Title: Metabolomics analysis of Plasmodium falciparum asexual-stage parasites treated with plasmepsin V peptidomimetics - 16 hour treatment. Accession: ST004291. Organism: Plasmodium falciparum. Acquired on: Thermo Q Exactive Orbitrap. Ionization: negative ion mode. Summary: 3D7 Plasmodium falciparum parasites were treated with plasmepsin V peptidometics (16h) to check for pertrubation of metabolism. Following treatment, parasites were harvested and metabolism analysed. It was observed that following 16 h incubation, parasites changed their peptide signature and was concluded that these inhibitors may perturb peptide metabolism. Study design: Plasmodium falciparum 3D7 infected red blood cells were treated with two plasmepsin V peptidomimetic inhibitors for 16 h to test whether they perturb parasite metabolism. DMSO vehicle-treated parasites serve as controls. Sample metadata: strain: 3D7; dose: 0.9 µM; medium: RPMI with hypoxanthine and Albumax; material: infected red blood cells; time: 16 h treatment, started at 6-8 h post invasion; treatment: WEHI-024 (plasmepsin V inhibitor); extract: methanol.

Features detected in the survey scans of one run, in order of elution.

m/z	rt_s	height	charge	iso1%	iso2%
451.831	1688	5.9e4	-	-	-
309.174	1689	1.9e5	-	-	-
451.244	1689	1.9e5	-	-	-
225.198	1689	1.8e5	-	-	-
241.072	1689	1.2e5	-	-	-
558.296	1689	1.2e5	-	-	-
313.238	1689	5.9e4	-	-	-
721.463	1689	1.7e5	-	-	-
281.249	1689	1.2e5	-	-	-
269.212	1689	6.4e4	-	-	-
496.301	1690	2.4e5	-	-	-
482.330	1690	1.8e5	2	35	-
601.257	1690	1.2e5	-	-	-
267.233	1690	6.9e4	-	-	-
103.015	1690	5.9e4	-	-	-
239.201	1690	5.6e4	-	-	-
597.312	1691	1.7e5	-	-	-
512.345	1691	1.3e5	-	-	-
257.212	1691	1.2e5	-	-	-
353.200	1691	7.0e4	-	-	-
285.244	1691	6.7e4	-	-	-
219.176	1691	5.9e4	-	-	-
241.217	1692	2.3e5	-	-	-
619.295	1692	1.8e5	-	-	-
823.481	1693	1.7e5	1	29	-
966.671	1693	1.6e5	-	-	-
313.164	1693	1.4e5	-	-	-
112.833	1693	1.1e5	-	-	-
929.446	1693	1.1e5	-	-	-
580.280	1693	1.1e5	-	-	-
134.047	1694	1.7e5	-	-	-
715.475	1694	1.0e5	-	-	-
297.280	1694	4.8e4	-	-	-
154.099	1694	4.7e4	-	-	-
784.467	1695	1.8e5	-	-	-
286.177	1695	5.9e4	-	-	-
215.165	1695	5.5e4	-	-	-
492.871	1695	4.5e4	-	-	-
533.254	1696	1.1e5	-	-	-
806.448	1697	5.2e4	-	-	-
